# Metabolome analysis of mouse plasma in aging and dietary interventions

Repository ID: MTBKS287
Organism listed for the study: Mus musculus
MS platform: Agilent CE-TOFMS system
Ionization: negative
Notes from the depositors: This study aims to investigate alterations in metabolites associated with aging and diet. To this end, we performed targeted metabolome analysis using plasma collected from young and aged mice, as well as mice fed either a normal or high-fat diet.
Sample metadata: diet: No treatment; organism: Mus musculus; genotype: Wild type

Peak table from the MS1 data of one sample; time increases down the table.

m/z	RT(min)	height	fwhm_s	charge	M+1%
61.282	0.10	2.2e3	3	-	-
91.004	0.12	8.0e3	439	-	-
92.191	0.12	4.3e3	3	-	-
119.930	0.13	7.1e3	5	-	-
60.185	0.13	6.9e3	10	-	-
118.300	0.13	2.0e3	5	-	-
92.527	0.13	1.7e3	12	-	-
118.693	0.13	1.7e3	9	-	-
120.486	0.14	3.8e3	5	-	-
120.588	0.14	3.5e3	7	-	-
58.879	0.16	4.0e3	5	-	-
120.652	0.16	3.5e3	5	-	-
118.934	0.16	1.9e3	7	-	-
60.755	0.18	2.9e3	6	-	-
61.168	0.19	2.3e3	3	-	-
121.510	0.19	1.7e3	10	-	-
119.976	0.20	6.1e3	6	-	-
77.997	0.20	4.7e3	7	-	-
118.572	0.20	1.7e3	5	-	-
60.510	0.21	3.9e3	5	-	-
119.867	0.23	7.8e3	5	-	-
119.732	0.24	1.1e4	8	-	-
120.537	0.26	3.7e3	4	-	-
122.037	0.26	2.9e3	5	-	-
118.553	0.26	1.9e3	7	-	-
121.138	0.27	2.8e3	5	-	-
120.908	0.27	2.5e3	7	-	-
121.170	0.27	2.5e3	7	-	-
118.085	0.27	1.8e3	7	-	-
58.803	0.28	4.4e3	7	-	-
60.682	0.28	3.3e3	7	-	-
60.709	0.28	3.0e3	5	-	-
118.933	0.29	1.9e3	9	-	-
92.348	0.30	3.1e3	3	-	-
77.023	0.30	1.6e3	19	-	-
61.628	0.30	1.6e3	7	-	-
60.528	0.31	3.9e3	7	-	-
60.813	0.32	2.7e3	5	-	-
120.933	0.32	2.4e3	7	-	-
61.218	0.33	2.3e3	5	-	-
60.185	0.36	6.6e3	9	-	-
120.441	0.36	4.3e3	5	-	-
60.632	0.36	3.3e3	5	-	-
120.761	0.36	2.9e3	7	-	-
92.571	0.36	1.6e3	8	-	-
92.191	0.37	4.7e3	17	-	-
118.965	0.37	1.5e3	7	-	-
122.037	0.38	3.1e3	5	3	36
118.262	0.38	2.0e3	5	-	-
118.509	0.38	1.9e3	7	-	-
121.176	0.39	2.5e3	4	-	-
120.715	0.40	3.2e3	11	-	-
121.792	0.40	1.6e3	7	-	-
60.895	0.42	2.6e3	7	-	-
61.437	0.42	1.8e3	9	-	-
58.736	0.43	4.3e3	4	-	-
120.952	0.43	2.3e3	3	-	-
118.376	0.43	1.9e3	5	-	-
92.163	0.45	5.3e3	5	-	-
120.818	0.45	2.8e3	11	-	-
120.914	0.45	2.6e3	8	-	-
120.243	0.46	5.8e3	8	-	-
137.048	0.46	2.4e3	41	-	-
60.392	0.47	4.6e3	5	-	-
119.562	0.48	1.5e4	5	-	-
60.203	0.48	6.5e3	7	-	-
120.352	0.50	4.7e3	7	-	-
60.768	0.50	2.8e3	6	-	-
123.994	0.50	2.4e3	6	-	-
194.989	0.50	1.9e3	7	-	-
61.282	0.51	2.1e3	9	-	-
61.583	0.51	1.6e3	7	-	-
92.163	0.55	5.6e3	8	-	-
58.794	0.55	4.1e3	8	-	-
118.572	0.55	1.9e3	3	-	-
59.984	0.57	1.6e4	16	-	-
77.994	0.57	4.6e3	56	-	-
123.989	0.58	2.8e3	59	-	-
61.409	0.58	1.9e3	6	-	-
120.703	0.59	3.0e3	5	-	-
666.017	0.59	1.8e3	11	-	-
60.483	0.60	4.1e3	6	-	-
121.350	0.60	2.0e3	6	-	-
91.033	0.60	1.7e3	9	-	-
60.316	0.62	5.3e3	5	-	-
120.345	0.62	5.0e3	4	-	-
92.291	0.62	3.7e3	6	-	-
121.164	0.62	2.4e3	7	-	-
92.133	0.63	1.1e4	28	-	-
120.479	0.63	4.2e3	5	-	-
58.901	0.63	4.0e3	7	-	-
120.972	0.63	2.4e3	5	-	-
118.629	0.65	1.7e3	5	-	-
120.422	0.66	4.5e3	4	-	-
60.659	0.66	3.3e3	4	-	-
121.202	0.67	2.4e3	5	-	-
58.875	0.68	4.0e3	5	-	-
59.980	0.69	1.6e4	15	-	-
92.314	0.69	3.6e3	7	-	-
155.005	0.69	1.6e3	23	-	-
61.857	0.70	1.6e3	9	-	-
118.350	0.71	2.1e3	11	-	-
120.281	0.72	5.5e3	12	-	-
60.148	0.73	7.2e3	4	-	-
120.594	0.73	3.5e3	4	-	-
121.176	0.73	2.5e3	8	-	-
121.215	0.73	2.3e3	5	-	-
118.693	0.73	1.7e3	5	-	-
118.959	0.75	1.7e3	9	-	-
59.891	0.76	8.2e3	5	-	-
120.333	0.77	5.0e3	12	-	-
58.972	0.77	4.5e3	5	-	-
58.758	0.77	4.1e3	6	-	-
60.964	0.77	2.3e3	5	-	-
119.842	0.78	8.1e3	5	-	-
58.852	0.78	4.0e3	6	-	-
61.500	0.78	1.8e3	5	-	-
118.845	0.78	1.5e3	5	-	-
92.448	0.80	2.3e3	11	-	-
118.389	0.80	1.8e3	5	-	-
58.723	0.81	4.3e3	6	-	-
61.674	0.81	1.6e3	9	-	-
60.094	0.82	9.5e3	16	-	-
91.034	0.82	1.8e3	7	-	-
60.167	0.85	6.9e3	23	-	-
61.109	0.85	2.8e3	5	-	-
120.946	0.86	2.5e3	6	-	-
120.390	0.88	4.5e3	6	-	-
60.823	0.89	2.9e3	5	-	-
59.892	0.90	8.1e3	5	-	-
118.972	0.90	1.7e3	7	-	-
61.136	0.91	2.5e3	8	-	-
60.148	0.94	7.1e3	7	-	-
137.044	0.94	2.5e3	8	-	-
61.432	0.95	2.0e3	11	-	-
61.464	0.95	1.7e3	9	-	-
92.594	0.95	1.7e3	6	-	-
59.627	0.96	1.5e4	5	-	-
60.709	0.96	3.3e3	6	-	-
61.363	0.96	2.0e3	5	-	-
121.728	0.96	1.6e3	7	-	-
120.174	0.98	7.2e3	5	-	-
61.245	0.98	2.2e3	10	-	-
61.213	0.98	2.1e3	5	-	-
92.163	0.99	5.7e3	8	-	-
120.422	0.99	4.4e3	9	-	-
118.388	0.99	1.9e3	7	-	-
61.664	0.99	1.5e3	13	-	-
119.989	1.00	6.1e3	5	-	-
120.466	1.00	4.4e3	5	-	-
62.028	1.01	2.4e3	5	-	-
92.133	1.02	1.2e4	10	-	-
60.185	1.02	6.6e3	6	-	-
60.356	1.02	5.0e3	5	-	-
58.942	1.02	4.7e3	4	-	-
60.401	1.02	4.6e3	5	-	-
62.062	1.02	1.5e3	5	-	-
119.963	1.04	6.5e3	5	-	-
120.895	1.04	2.6e3	6	-	-
118.148	1.04	1.9e3	8	-	-
61.464	1.04	1.7e3	9	-	-
60.338	1.05	4.8e3	5	-	-
106.022	1.05	2.0e3	17	-	-
118.540	1.05	1.9e3	7	-	-
58.892	1.07	4.0e3	9	-	-
121.548	1.08	1.8e3	8	-	-
118.857	1.09	1.6e3	3	-	-
120.173	1.10	7.2e3	4	-	-
118.578	1.10	1.8e3	7	-	-
92.560	1.10	1.7e3	6	-	-
92.147	1.11	1.1e4	7	-	-
92.291	1.11	3.7e3	4	-	-
92.442	1.11	2.5e3	4	-	-
60.573	1.14	3.6e3	5	-	-
118.965	1.14	1.7e3	6	-	-
58.972	1.16	4.3e3	5	-	-
682.022	1.16	1.6e3	140	-	-
60.872	1.18	2.6e3	6	-	-
121.228	1.18	2.2e3	5	-	-
121.433	1.18	2.0e3	8	-	-
120.174	1.19	7.5e3	9	-	-
60.591	1.19	3.5e3	7	-	-
58.503	1.20	2.4e3	7	-	-
118.376	1.20	1.9e3	5	-	-
59.860	1.21	8.9e3	7	-	-
59.914	1.21	7.8e3	6	-	-
120.211	1.22	6.1e3	5	-	-
121.189	1.22	2.4e3	5	-	-
120.869	1.24	2.5e3	5	-	-
61.464	1.24	1.9e3	6	-	-
118.857	1.25	1.6e3	8	-	-
118.262	1.26	2.2e3	4	-	-
60.669	1.27	3.4e3	4	-	-
120.933	1.27	2.6e3	7	-	-
106.018	1.27	2.0e3	9	-	-
121.536	1.28	1.7e3	6	-	-
61.792	1.28	1.6e3	8	-	-
120.972	1.29	2.5e3	7	-	-
92.364	1.30	2.8e3	5	-	-
60.836	1.30	2.8e3	4	-	-
118.959	1.30	1.7e3	9	-	-
60.578	1.31	3.5e3	7	-	-
144.997	1.31	2.2e3	18	-	-
91.034	1.31	2.1e3	11	-	-
118.490	1.31	1.9e3	6	-	-
106.021	1.32	2.2e3	22	-	-
60.212	1.34	6.3e3	7	-	-
118.041	1.34	1.8e3	10	-	-
58.942	1.36	4.4e3	5	-	-
61.090	1.36	3.0e3	9	-	-
194.984	1.36	2.3e3	58	-	-
121.305	1.36	2.2e3	6	-	-
118.934	1.36	1.8e3	3	-	-
92.292	1.37	3.7e3	7	-	-
61.263	1.37	2.1e3	6	-	-
61.500	1.37	1.9e3	4	-	-
60.614	1.39	3.5e3	5	-	-
61.683	1.40	1.5e3	4	-	-
121.279	1.41	2.3e3	6	-	-
118.300	1.41	2.0e3	4	-	-
60.121	1.43	8.7e3	5	-	-
61.637	1.43	1.6e3	4	-	-
59.980	1.45	1.6e4	3	-	-
137.048	1.45	2.3e3	71	-	-
92.543	1.45	1.8e3	4	-	-
89.024	1.45	1.5e3	10	-	-
120.383	1.46	4.8e3	4	-	-
121.728	1.46	1.5e3	9	-	-
120.174	1.47	7.6e3	8	-	-
61.272	1.49	2.2e3	5	-	-
58.714	1.50	3.9e3	7	-	-
118.642	1.51	1.8e3	8	-	-
92.336	1.53	3.2e3	8	-	-
61.113	1.53	2.6e3	5	-	-
123.994	1.53	2.2e3	9	-	-
59.608	1.56	1.5e4	5	-	-
118.016	1.56	1.9e3	5	-	-
118.730	1.56	1.7e3	5	-	-
58.919	1.57	3.9e3	8	-	-
123.989	1.57	2.5e3	5	-	-
59.983	1.58	1.6e4	12	-	-
60.148	1.58	7.2e3	9	-	-
58.942	1.58	4.6e3	3	-	-
77.993	1.59	4.5e3	45	-	-
120.639	1.59	3.3e3	5	-	-
91.036	1.59	2.4e3	8	-	-
77.024	1.59	1.6e3	8	-	-
92.191	1.60	5.3e3	51	-	-
121.446	1.60	1.9e3	7	-	-
60.840	1.61	2.7e3	7	-	-
58.670	1.63	4.1e3	8	-	-
150.045	1.63	1.8e3	11	-	-
60.121	1.64	8.5e3	9	-	-
60.578	1.64	3.5e3	6	-	-
92.133	1.67	1.2e4	12	-	-
92.370	1.67	2.8e3	5	-	-
123.994	1.68	2.1e3	4	-	-
194.984	1.69	2.2e3	19	-	-
58.937	1.70	4.5e3	5	-	-
61.090	1.70	3.1e3	6	-	-
61.573	1.70	1.6e3	7	-	-
120.537	1.73	3.8e3	5	-	-
58.825	1.74	4.3e3	5	-	-
61.113	1.74	2.7e3	3	-	-
59.914	1.75	7.8e3	7	-	-
92.163	1.75	5.7e3	8	-	-
92.219	1.75	4.6e3	7	-	-
121.484	1.75	1.8e3	4	-	-
61.541	1.75	1.7e3	5	-	-
118.882	1.75	1.5e3	6	-	-
59.980	1.76	1.6e4	9	-	-
120.518	1.76	3.7e3	4	-	-
123.989	1.76	2.5e3	7	-	-
61.213	1.76	2.2e3	5	-	-
92.342	1.77	3.2e3	9	-	-
120.972	1.77	2.4e3	7	-	-
118.325	1.77	2.1e3	9	-	-
60.628	1.79	3.5e3	5	-	-
155.005	1.79	1.6e3	32	-	-
60.167	1.81	6.8e3	37	-	-
121.445	1.81	1.9e3	9	-	-
61.491	1.81	1.7e3	5	-	-
86.003	1.81	1.7e3	77	-	-
60.185	1.83	6.8e3	27	-	-
73.028	1.83	1.6e3	13	-	-
120.486	1.84	4.0e3	5	-	-
96.970	1.84	1.5e3	4	-	-
58.883	1.85	4.0e3	5	-	-
123.994	1.85	2.3e3	9	-	-
118.287	1.85	2.0e3	6	-	-
58.723	1.86	4.2e3	6	-	-
58.972	1.86	4.2e3	4	-	-
60.741	1.86	3.0e3	7	-	-
194.989	1.86	2.1e3	6	-	-
61.428	1.86	1.8e3	4	-	-
121.420	1.87	1.8e3	11	-	-
682.030	1.88	1.6e3	6	-	-
60.149	1.89	7.0e3	11	-	-
121.632	1.89	1.6e3	7	-	-
58.866	1.90	4.1e3	7	-	-
58.652	1.90	3.8e3	3	-	-
61.118	1.90	2.7e3	7	-	-
122.037	1.90	2.5e3	6	-	-
61.487	1.90	1.9e3	12	-	-
120.767	1.91	2.8e3	7	-	-
150.049	1.91	2.2e3	166	-	-
60.931	1.93	2.5e3	7	-	-
118.870	1.93	1.6e3	5	-	-
120.174	1.94	7.5e3	9	-	-
60.221	1.94	6.2e3	8	-	-
120.358	1.94	4.9e3	4	-	-
61.140	1.94	2.5e3	6	-	-
59.983	1.95	1.6e4	15	-	-
58.848	1.95	4.1e3	4	-	-
61.091	1.95	3.2e3	13	-	-
120.716	1.95	3.1e3	9	-	-
123.989	1.95	2.3e3	17	-	-
118.686	1.95	1.7e3	7	-	-
59.869	1.97	8.5e3	3	-	-
92.404	1.97	2.6e3	3	-	-
61.510	1.97	1.7e3	6	-	-
119.530	1.99	1.6e4	5	-	-
59.743	1.99	1.2e4	4	-	-
59.810	1.99	9.4e3	5	-	-
137.044	2.02	2.3e3	7	-	-
120.946	2.04	2.7e3	7	-	-
61.254	2.04	2.1e3	5	-	-
59.690	2.05	1.3e4	3	-	-
60.234	2.05	6.2e3	3	-	-
60.655	2.05	3.3e3	6	-	-
61.177	2.05	2.3e3	5	-	-
121.310	2.05	2.0e3	4	-	-
60.950	2.06	2.5e3	5	-	-
117.972	2.06	1.7e3	5	-	-
118.174	2.08	1.9e3	5	-	-
92.638	2.08	1.6e3	5	-	-
106.021	2.09	2.1e3	41	-	-
121.471	2.09	1.8e3	7	-	-
92.163	2.10	5.7e3	11	-	-
61.300	2.10	2.0e3	4	-	-
120.384	2.12	4.6e3	5	-	-
120.416	2.12	4.2e3	6	-	-
58.848	2.12	3.9e3	7	-	-
65.999	2.12	1.6e3	10	-	-
120.761	2.13	2.9e3	5	-	-
120.799	2.13	2.8e3	7	-	-
61.213	2.13	2.2e3	5	-	-
60.718	2.14	3.0e3	6	-	-
62.032	2.14	2.4e3	5	-	-
61.154	2.14	2.4e3	4	-	-
59.914	2.17	8.0e3	8	-	-
119.861	2.17	7.7e3	7	-	-
120.173	2.17	7.6e3	11	-	-
60.714	2.18	3.1e3	4	-	-
60.113	2.19	8.4e3	7	-	-
120.562	2.19	3.5e3	4	-	-
61.090	2.19	3.0e3	9	-	-
120.243	2.20	5.5e3	5	-	-
60.365	2.22	5.0e3	7	-	-
92.191	2.22	4.7e3	11	-	-
118.870	2.22	1.5e3	7	-	-
58.857	2.23	4.2e3	5	-	-
58.732	2.23	4.0e3	3	-	-
61.245	2.23	2.2e3	5	-	-
121.702	2.23	1.6e3	8	-	-
119.989	2.24	6.0e3	5	-	-
120.530	2.25	3.8e3	3	-	-
60.569	2.25	3.5e3	7	-	-
118.439	2.27	1.8e3	5	-	-
61.363	2.28	1.9e3	5	-	-
118.515	2.28	1.7e3	4	-	-
121.176	2.29	2.5e3	3	-	-
92.426	2.29	2.4e3	7	-	-
118.775	2.29	1.6e3	9	-	-
59.591	2.30	1.6e4	4	-	-
60.094	2.30	9.8e3	5	-	-
137.048	2.30	2.3e3	32	-	-
58.598	2.33	3.5e3	6	-	-
92.577	2.33	1.7e3	7	-	-
77.023	2.34	1.7e3	6	-	-
121.754	2.34	1.5e3	6	-	-
91.034	2.35	2.4e3	16	-	-
118.149	2.35	1.9e3	5	-	-
119.969	2.36	6.7e3	5	-	-
118.889	2.36	1.6e3	4	-	-
92.163	2.37	5.7e3	11	-	-
60.401	2.37	4.6e3	5	-	-
77.993	2.37	4.3e3	8	-	-
61.090	2.37	3.0e3	7	-	-
121.215	2.37	2.2e3	4	-	-
121.253	2.37	2.2e3	5	-	-
92.191	2.38	4.8e3	9	-	-
58.794	2.38	4.5e3	8	-	-
119.810	2.39	9.0e3	6	-	-
60.560	2.39	3.8e3	7	-	-
60.682	2.39	3.1e3	4	-	-
123.989	2.39	2.4e3	22	-	-
144.996	2.40	2.0e3	57	-	-
58.518	2.42	2.8e3	9	-	-
61.656	2.42	1.6e3	7	-	-
